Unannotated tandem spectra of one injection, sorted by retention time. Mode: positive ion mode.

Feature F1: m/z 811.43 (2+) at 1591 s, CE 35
665.91|11
666.85|9
679.84|43
680.60|38
722.46|7
723.16|9
727.80|8
736.61|100
737.62|26
788.08|20
793.14|7
1065.53|6
1066.47|5
1164.57|26
1165.59|13
1166.74|7
1221.67|7
1222.64|7

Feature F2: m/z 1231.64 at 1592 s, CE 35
405.40|32
423.45|72
567.16|41
581.25|73
584.80|11
599.38|15
616.87|29
617.50|23
724.62|9
725.24|61
729.13|9
742.72|30
760.85|37
763.15|9
779.15|14
923.09|69
1084.59|13
1085.20|100

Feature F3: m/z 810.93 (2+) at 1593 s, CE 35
665.87|11
666.59|9
680.11|54
681.12|11
722.63|14
723.65|4
736.61|100
737.59|16
787.85|8
788.62|8
793.20|6
1065.47|8
1066.47|4
1164.59|15
1165.57|10
1166.56|4
1221.62|9
1222.62|5

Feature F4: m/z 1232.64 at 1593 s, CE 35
405.44|20
423.39|67
566.92|30
581.35|59
582.45|15
599.12|32
617.13|29
725.19|55
731.16|16
743.05|30
760.51|20
761.15|31
779.09|16
923.06|94
924.04|14
1068.89|17
1085.21|100
1086.27|30

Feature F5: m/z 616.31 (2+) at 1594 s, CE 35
275.30|16
284.19|14
363.13|10
365.09|16
372.12|17
447.12|9
453.08|20
462.08|100
462.68|14
535.06|33
543.01|71
543.81|10
584.97|18
747.26|25
760.93|13
779.09|14
923.15|56
924.27|8

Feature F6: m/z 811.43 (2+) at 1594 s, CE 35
666.09|23
680.07|92
681.02|21
722.70|30
727.64|11
736.43|100
737.04|94
738.10|21
788.25|26
789.14|12
793.71|10
994.50|8
1065.51|11
1066.53|8
1164.61|30
1165.53|20
1221.58|16
1222.63|13

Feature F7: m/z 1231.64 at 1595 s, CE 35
405.52|30
423.45|65
441.26|14
567.20|29
581.46|67
585.14|13
598.73|17
599.50|28
616.67|13
617.31|35
725.18|56
743.15|22
760.69|34
761.36|21
779.19|19
922.70|12
923.33|64
1085.11|100

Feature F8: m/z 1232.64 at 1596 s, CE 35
405.38|24
423.38|62
566.96|26
581.32|77
582.46|14
585.01|20
599.39|26
617.15|36
725.06|45
726.19|20
743.01|38
760.88|51
761.94|14
779.24|21
923.11|97
924.21|19
1085.21|100
1086.26|21

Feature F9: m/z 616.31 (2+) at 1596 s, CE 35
275.21|14
284.15|11
365.08|8
371.97|20
380.91|9
447.12|6
452.96|18
454.20|16
462.17|100
535.15|37
543.10|57
584.99|14
747.17|21
760.41|5
761.14|6
779.22|5
923.05|39
924.33|8

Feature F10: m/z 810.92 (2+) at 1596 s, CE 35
666.12|24
667.14|8
680.04|100
680.95|18
681.63|7
722.66|27
727.80|9
736.43|100
737.09|100
788.09|23
789.13|8
793.22|10
1065.52|15
1164.54|35
1165.55|20
1166.62|7
1221.60|15
1222.61|10

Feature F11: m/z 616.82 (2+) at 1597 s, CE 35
275.33|15
284.22|14
293.22|9
371.99|21
381.15|8
447.19|9
453.21|32
454.31|14
462.14|100
462.84|31
535.13|53
543.08|69
543.78|12
584.91|13
747.18|26
760.79|10
923.19|39
924.21|24

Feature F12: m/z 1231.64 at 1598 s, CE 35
405.20|13
423.48|58
441.35|6
566.95|14
581.43|42
584.88|13
599.23|15
617.26|24
725.14|33
729.33|7
731.04|8
742.93|21
747.23|14
760.91|42
779.12|15
906.67|5
923.10|70
1085.13|100

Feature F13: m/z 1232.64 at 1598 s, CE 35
423.38|60
441.33|13
567.10|33
581.30|58
584.99|14
599.19|29
617.10|36
725.15|51
726.30|12
742.87|29
747.16|18
760.44|18
761.10|33
779.12|12
923.04|70
924.14|24
1085.10|100
1086.25|35

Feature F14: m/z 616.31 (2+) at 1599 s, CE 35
275.29|5
283.99|14
293.27|5
365.06|5
371.95|17
372.64|5
381.04|5
453.09|17
454.08|8
462.24|100
535.11|30
543.13|51
566.72|5
585.20|6
747.06|20
760.95|8
923.16|38
924.00|5

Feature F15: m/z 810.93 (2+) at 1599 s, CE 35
665.91|12
666.60|8
679.80|38
680.58|33
681.53|5
722.66|15
723.54|6
736.62|100
737.56|19
788.18|18
793.16|10
794.09|5
994.48|5
1065.57|9
1164.58|16
1165.61|11
1221.58|7
1222.71|6

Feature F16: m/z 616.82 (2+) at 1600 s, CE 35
365.09|9
372.11|13
373.84|6
423.30|8
447.15|6
453.17|21
454.19|11
462.26|100
535.05|36
535.80|10
542.98|61
543.67|18
585.01|7
747.21|18
748.19|9
760.89|5
923.09|37
924.15|10

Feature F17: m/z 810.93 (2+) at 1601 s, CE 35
665.84|8
666.58|11
679.83|28
680.54|36
722.65|13
736.61|100
737.63|20
788.12|11
789.08|4
792.97|6
994.54|4
1065.49|9
1066.50|4
1164.59|18
1165.60|12
1166.54|5
1221.53|8
1222.59|7

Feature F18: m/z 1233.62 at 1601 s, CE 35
405.46|23
423.37|48
424.29|20
567.04|26
581.44|49
585.06|21
597.30|18
617.11|30
725.23|45
742.78|18
743.88|18
760.77|30
762.02|21
778.94|20
923.12|94
924.18|52
1085.19|100
1086.26|61

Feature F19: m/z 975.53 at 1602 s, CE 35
381.28|6
421.57|27
438.75|11
439.35|49
457.33|73
458.38|5
474.84|5
579.30|23
597.30|46
598.35|7
615.29|100
616.38|12
632.27|6
633.05|40
650.97|5
813.00|20
827.08|6
937.60|6

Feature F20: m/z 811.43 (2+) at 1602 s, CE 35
665.84|10
666.56|9
680.09|57
681.12|9
722.59|15
723.57|4
727.79|6
736.65|100
737.54|26
788.22|17
793.24|10
1065.54|8
1066.57|4
1164.59|15
1165.60|11
1166.56|4
1221.58|7
1222.71|5

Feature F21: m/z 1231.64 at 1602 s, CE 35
405.45|35
423.48|67
441.38|42
566.96|46
567.71|32
581.53|39
585.13|17
599.19|18
600.21|17
617.22|47
725.22|34
743.45|17
906.55|16
923.20|100
1085.01|49
1086.38|13
1088.36|20
1102.38|10

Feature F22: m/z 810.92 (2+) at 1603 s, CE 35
665.82|11
666.57|14
679.81|33
680.59|33
722.38|9
723.01|8
727.72|6
736.61|100
737.59|21
788.14|19
793.23|7
794.06|6
1065.52|9
1066.56|5
1164.58|21
1165.62|11
1221.64|9
1222.60|5

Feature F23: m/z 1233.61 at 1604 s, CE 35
421.47|69
423.44|56
566.31|46
581.38|75
582.54|38
597.39|57
617.21|54
617.93|51
725.26|93
742.90|60
745.29|37
761.32|53
762.22|38
779.29|48
907.15|97
922.99|54
924.52|36
1085.24|100

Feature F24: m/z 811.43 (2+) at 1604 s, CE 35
666.18|13
680.03|51
681.12|14
722.72|12
723.68|4
727.66|5
736.67|100
737.44|13
738.14|6
788.11|14
789.14|4
793.58|6
1065.62|7
1066.65|6
1164.62|19
1165.65|11
1221.56|7
1222.64|5

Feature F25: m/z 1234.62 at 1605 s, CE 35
421.51|60
424.05|44
439.57|26
457.41|100
553.68|25
581.73|27
615.28|100
616.25|50
632.90|44
760.83|35
761.87|32
781.14|27
813.09|77
814.40|29
894.78|26
923.95|28
1086.44|46
1101.37|41

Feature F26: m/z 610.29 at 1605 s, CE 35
195.10|17
196.09|4
236.27|8
365.25|12
366.31|3
368.22|10
395.39|4
396.66|11
397.26|100
398.29|23
399.22|5
434.23|4
436.17|14
448.29|85
449.28|21
450.35|5
577.36|20
578.35|7

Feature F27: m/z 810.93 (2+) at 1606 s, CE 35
665.84|15
666.57|18
680.06|98
681.05|24
722.39|14
723.14|13
727.80|10
736.37|100
737.11|92
787.95|18
788.67|14
793.21|9
1065.50|14
1066.49|9
1164.55|33
1165.61|23
1221.54|13
1222.56|10

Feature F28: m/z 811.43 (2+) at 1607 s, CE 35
666.12|12
680.09|61
681.03|15
722.75|19
723.62|4
727.66|5
736.64|100
737.62|18
788.18|16
789.13|4
793.16|7
994.53|5
1065.54|9
1164.59|21
1165.60|11
1166.58|5
1221.60|7
1222.49|4

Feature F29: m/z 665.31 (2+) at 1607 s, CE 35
246.98|23
405.23|9
414.27|12
437.40|17
469.73|12
488.36|11
501.96|14
517.33|18
581.25|9
592.28|74
599.17|13
827.06|10
844.96|54
937.08|100
938.15|19
1021.18|54
1082.95|75
1084.08|15

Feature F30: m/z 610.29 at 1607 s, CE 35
195.11|18
236.17|8
365.24|14
366.29|5
368.31|15
380.27|3
395.33|5
396.46|9
397.27|100
398.33|29
399.36|3
413.40|3
436.27|17
437.27|4
448.30|91
449.33|21
577.28|27
578.41|8

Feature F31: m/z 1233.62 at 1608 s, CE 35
421.37|80
439.13|33
457.25|64
570.97|24
581.43|45
597.34|33
598.79|24
600.69|38
615.23|91
633.05|65
760.58|32
812.71|48
876.94|28
907.01|24
945.26|34
1069.35|30
1085.09|100
1085.94|58

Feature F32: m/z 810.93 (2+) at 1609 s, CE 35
666.04|19
680.09|56
680.95|10
722.62|13
727.91|9
736.61|100
737.59|19
788.19|12
793.74|10
994.55|6
995.56|4
1065.48|6
1066.55|5
1164.57|17
1165.56|9
1166.62|5
1221.63|8
1222.48|5

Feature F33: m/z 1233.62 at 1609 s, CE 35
406.60|27
421.42|61
423.38|54
439.52|32
457.36|59
546.70|28
579.41|50
580.70|39
597.18|45
598.43|52
614.69|34
615.38|38
633.16|100
725.46|32
813.28|86
945.21|27
1085.25|98
1086.39|24

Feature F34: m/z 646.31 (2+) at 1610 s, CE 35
211.30|5
270.90|5
330.30|13
331.17|5
333.11|4
355.33|4
378.89|4
420.92|6
433.42|8
473.86|4
550.35|6
584.59|5
626.43|7
627.40|5
628.41|5
818.04|6
829.12|100
961.09|80

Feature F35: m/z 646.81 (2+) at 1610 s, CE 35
211.01|7
270.68|7
321.07|3
322.36|2
330.88|15
437.43|3
522.19|2
539.55|2
613.61|3
628.19|3
718.19|3
829.19|100
830.18|27
961.20|41
962.29|13

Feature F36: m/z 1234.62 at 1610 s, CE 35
369.11|15
421.47|47
439.44|36
457.29|54
579.31|20
597.27|63
615.42|100
633.15|59
726.42|15
749.18|17
813.19|98
814.27|21
851.80|16
893.69|21
924.56|20
945.08|45
1101.57|22
1153.18|38

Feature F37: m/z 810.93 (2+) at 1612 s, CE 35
666.13|30
667.20|9
679.90|63
680.66|49
722.46|23
723.39|8
727.46|8
736.44|100
737.13|86
788.17|24
793.20|12
1065.58|16
1066.57|11
1164.56|41
1165.54|20
1166.65|9
1221.62|13
1222.58|10

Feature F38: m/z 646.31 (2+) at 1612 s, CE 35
210.80|10
212.34|3
270.49|6
330.72|16
473.11|4
484.24|6
533.58|3
554.12|5
581.44|5
591.22|7
597.22|5
603.97|3
615.16|4
627.24|12
628.09|6
829.20|100
960.96|32
961.59|6

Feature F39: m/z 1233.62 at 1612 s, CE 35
361.62|17
393.26|18
421.46|100
439.29|56
457.42|16
471.14|14
579.29|22
588.99|29
597.28|15
599.31|33
615.33|56
742.89|23
813.41|17
945.12|40
1051.40|31
1052.20|16
1085.34|67
1101.31|28

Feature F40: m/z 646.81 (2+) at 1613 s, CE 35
211.09|7
270.67|11
330.35|3
330.97|8
362.87|3
415.34|3
455.21|3
468.04|3
470.44|3
580.05|2
628.20|7
634.78|5
789.29|3
829.14|100
830.16|22
961.09|41
962.17|19

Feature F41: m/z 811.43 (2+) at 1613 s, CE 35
665.78|7
666.64|9
679.76|27
680.56|29
722.66|16
723.56|5
736.67|100
737.58|18
787.83|7
788.56|13
793.21|7
793.93|5
1065.53|9
1066.59|5
1164.59|20
1165.62|11
1221.61|8
1222.69|5

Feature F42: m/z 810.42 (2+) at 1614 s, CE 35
666.10|17
680.08|58
681.03|11
722.78|18
727.72|5
736.63|100
737.60|21
788.20|17
789.09|4
793.26|7
994.53|4
1065.52|8
1066.55|4
1164.56|23
1165.57|12
1166.62|4
1221.56|8
1222.61|5

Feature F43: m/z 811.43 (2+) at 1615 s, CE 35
665.93|10
666.70|8
680.12|61
681.25|8
722.64|15
727.76|6
736.63|100
737.53|18
787.85|11
788.65|11
792.75|6
793.57|8
1065.56|10
1164.64|16
1165.55|12
1166.60|6
1221.62|8
1222.62|7

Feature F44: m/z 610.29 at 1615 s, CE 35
195.11|18
236.17|9
365.28|12
366.29|6
368.23|15
395.20|5
396.24|8
397.26|100
398.29|23
399.27|3
436.21|15
437.31|4
448.22|93
449.24|23
450.36|4
577.37|25
578.38|10
592.41|5

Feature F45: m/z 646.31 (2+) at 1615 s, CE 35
331.18|25
429.49|13
453.28|12
454.97|15
466.73|29
502.31|19
522.49|16
557.38|30
571.74|48
589.34|13
611.49|13
612.12|14
626.35|26
630.13|39
809.34|30
829.02|100
869.47|15
961.10|66

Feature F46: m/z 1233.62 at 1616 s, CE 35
393.66|69
439.58|100
441.40|65
566.87|47
571.24|68
614.76|22
615.41|79
616.30|28
665.45|22
742.84|19
762.62|27
794.79|17
882.43|16
945.39|19
1101.36|37
1132.95|48
1143.74|20
1197.57|22

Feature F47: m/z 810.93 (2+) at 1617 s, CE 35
665.91|11
666.57|9
680.11|51
680.94|19
722.39|9
723.17|13
727.76|8
736.65|100
737.59|24
788.11|18
793.26|8
994.49|6
1065.59|10
1066.67|7
1164.62|20
1165.59|13
1221.55|9
1222.54|7

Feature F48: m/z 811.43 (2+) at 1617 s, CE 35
666.15|13
680.07|54
681.05|12
722.73|14
727.71|7
736.65|100
737.63|21
788.18|14
789.08|5
793.21|7
794.17|4
994.48|4
1065.49|8
1164.62|19
1165.65|12
1166.56|4
1221.58|9
1222.67|5

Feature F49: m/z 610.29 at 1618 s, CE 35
174.24|3
195.06|18
236.25|8
365.28|13
366.35|5
368.25|11
395.19|4
396.34|11
397.29|100
398.29|25
413.43|4
436.20|12
448.29|94
449.30|27
450.43|4
577.32|23
578.28|9
592.46|4

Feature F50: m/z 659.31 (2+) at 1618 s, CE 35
399.43|11
408.20|24
416.88|4
462.06|5
487.33|5
495.91|32
496.60|10
504.88|12
549.47|10
586.08|100
815.19|10
833.21|28
834.24|6
923.03|9
924.10|5
1008.97|24
1009.58|5
1010.34|6

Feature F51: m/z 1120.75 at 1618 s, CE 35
455.20|6
648.22|9
665.41|34
666.49|33
892.65|13
893.66|27
894.43|4
969.51|6
995.50|4
1011.45|5
1044.02|8
1044.69|12
1045.52|4
1083.79|4
1084.43|6
1085.03|10
1101.39|9
1102.54|100

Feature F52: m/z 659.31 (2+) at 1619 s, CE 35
399.17|9
408.10|27
462.23|10
496.07|61
496.73|8
549.07|13
566.96|8
577.71|8
585.93|100
586.63|13
747.22|7
815.04|13
833.11|31
834.24|9
923.06|10
1009.08|32
1010.10|7
1069.09|6

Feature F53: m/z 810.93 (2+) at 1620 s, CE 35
666.17|24
667.02|7
680.09|96
681.02|21
722.38|16
723.13|15
727.70|7
736.32|85
737.16|100
788.21|24
793.39|13
1065.58|13
1066.60|8
1164.60|31
1165.59|19
1166.61|6
1221.61|15
1222.61|10

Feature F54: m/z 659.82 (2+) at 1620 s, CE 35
399.29|11
408.30|20
462.39|10
487.29|6
496.01|33
504.93|14
549.24|7
551.26|5
567.35|9
578.21|11
586.17|100
747.03|7
815.28|7
833.08|27
834.23|8
923.14|11
1009.17|21
1010.30|9

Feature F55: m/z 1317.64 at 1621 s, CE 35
567.12|7
581.26|8
585.27|10
617.36|7
760.21|5
763.26|6
779.33|8
814.97|6
832.98|32
991.06|12
1009.10|100
1009.72|11
1137.10|10
1153.56|6
1155.24|11
1171.09|56
1258.49|8
1280.86|6

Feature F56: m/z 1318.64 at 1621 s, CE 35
405.31|10
423.51|9
441.17|10
581.35|9
585.04|15
599.15|6
724.89|15
737.31|4
742.91|8
760.88|7
832.81|6
833.49|11
922.92|6
1009.12|100
1010.07|26
1154.96|10
1171.16|54
1172.28|12

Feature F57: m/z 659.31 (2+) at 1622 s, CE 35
406.87|7
408.10|20
417.05|6
453.07|8
462.13|17
490.15|8
496.08|33
504.84|11
549.42|11
567.15|7
578.08|13
585.03|9
586.15|100
747.04|11
815.33|7
833.13|39
923.35|13
1009.13|33

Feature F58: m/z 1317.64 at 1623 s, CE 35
423.47|46
441.21|26
566.74|29
581.44|48
585.08|17
724.97|24
779.48|21
833.25|30
923.10|24
991.11|26
1008.89|82
1009.54|23
1093.42|16
1141.21|15
1152.78|24
1154.99|43
1170.99|100
1280.93|19

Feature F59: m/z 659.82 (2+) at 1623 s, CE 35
359.00|8
377.12|8
408.16|27
416.90|9
462.18|9
496.08|35
505.04|9
567.49|9
578.34|11
585.38|15
586.17|100
747.26|26
814.98|9
833.24|21
834.29|14
923.05|20
924.11|9
1009.09|24

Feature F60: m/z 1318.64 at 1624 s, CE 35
423.46|19
567.08|18
581.41|14
585.00|24
725.25|9
742.69|31
760.61|12
761.21|19
833.30|22
834.23|8
923.16|8
991.04|20
1009.04|100
1010.13|20
1154.67|14
1171.08|38
1172.05|17
1236.07|9

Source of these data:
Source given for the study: Glycine max
Mass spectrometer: LTQ-FT (Thermo Fisher Scientific)
Run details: organism: Glycine max; cultivar: Tanbakuro; tissue: green seed
Study: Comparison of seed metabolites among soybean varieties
